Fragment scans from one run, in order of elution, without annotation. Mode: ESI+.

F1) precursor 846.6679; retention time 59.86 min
184.086   165 | 661.776   1000 | 662.707   57 | 663.737   60 | 705.793   252 | 787.123   133 | 787.861   241 | 788.751   70 | 828.866   155 | 829.904   73

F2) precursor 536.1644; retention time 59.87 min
149.045   524 | 167.055   168 | 221.084   97 | 223.064   99 | 239.095   70 | 281.051   596 | 299.062   1000 | 344.977   237 | 359.029   147 | 415.037   367

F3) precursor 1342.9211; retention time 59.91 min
703.071   377 | 1093.493   537 | 1151.240   413 | 1172.246   444 | 1202.536   414 | 1283.829   387 | 1287.847   492 | 1324.175   1000 | 1325.390   783 | 1326.364   577

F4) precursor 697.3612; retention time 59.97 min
305.346   174 | 311.357   34 | 323.346   1000 | 340.032   300 | 566.685   31 | 573.644   20 | 580.767   23 | 641.711   23 | 678.947   105 | 680.321   924

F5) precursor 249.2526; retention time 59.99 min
118.123   346 | 132.138   1000 | 161.096   30

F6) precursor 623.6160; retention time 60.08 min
563.500   44 | 564.926   96 | 565.742   1000 | 566.525   37 | 567.484   254 | 579.567   28 | 587.728   26 | 604.981   103 | 605.758   257 | 606.755   152

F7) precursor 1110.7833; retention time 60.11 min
633.699   398 | 760.621   320 | 899.118   396 | 938.770   536 | 1022.791   364 | 1050.989   597 | 1052.081   418 | 1077.010   627 | 1083.612   487 | 1093.247   1000

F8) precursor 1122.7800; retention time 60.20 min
335.413   204 | 339.332   190 | 388.247   159 | 496.503   157 | 498.528   161 | 991.025   200 | 999.952   157 | 1036.964   213 | 1105.015   1000 | 1106.488   198

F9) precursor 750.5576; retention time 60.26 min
93.070   91 | 95.085   81 | 119.086   99 | 184.073   1000 | 185.076   222 | 186.077   188 | 359.259   79 | 361.274   193 | 364.260   70 | 387.289   525

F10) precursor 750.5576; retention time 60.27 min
184.130   259 | 361.392   182 | 364.321   1000 | 387.397   418 | 390.381   758 | 392.372   426 | 609.638   342 | 663.601   264 | 707.800   258 | 732.768   543

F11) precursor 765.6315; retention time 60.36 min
116.107   1000 | 123.117   130 | 142.123   55 | 184.073   106 | 185.077   32 | 198.185   44 | 368.352   285 | 394.368   29 | 690.566   34 | 765.635   364

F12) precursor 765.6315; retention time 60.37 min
184.091   121 | 198.244   91 | 316.382   104 | 394.465   118 | 450.539   104 | 481.493   1000 | 568.612   336 | 580.774   62 | 667.676   79 | 690.729   717

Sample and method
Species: Homo sapiens
Acquired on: LTQ Orbitrap Velos
Method: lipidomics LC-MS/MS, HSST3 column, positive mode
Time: 48 h
Material: primary lung fibroblasts
Treatment: mock infection (control)
Dataset: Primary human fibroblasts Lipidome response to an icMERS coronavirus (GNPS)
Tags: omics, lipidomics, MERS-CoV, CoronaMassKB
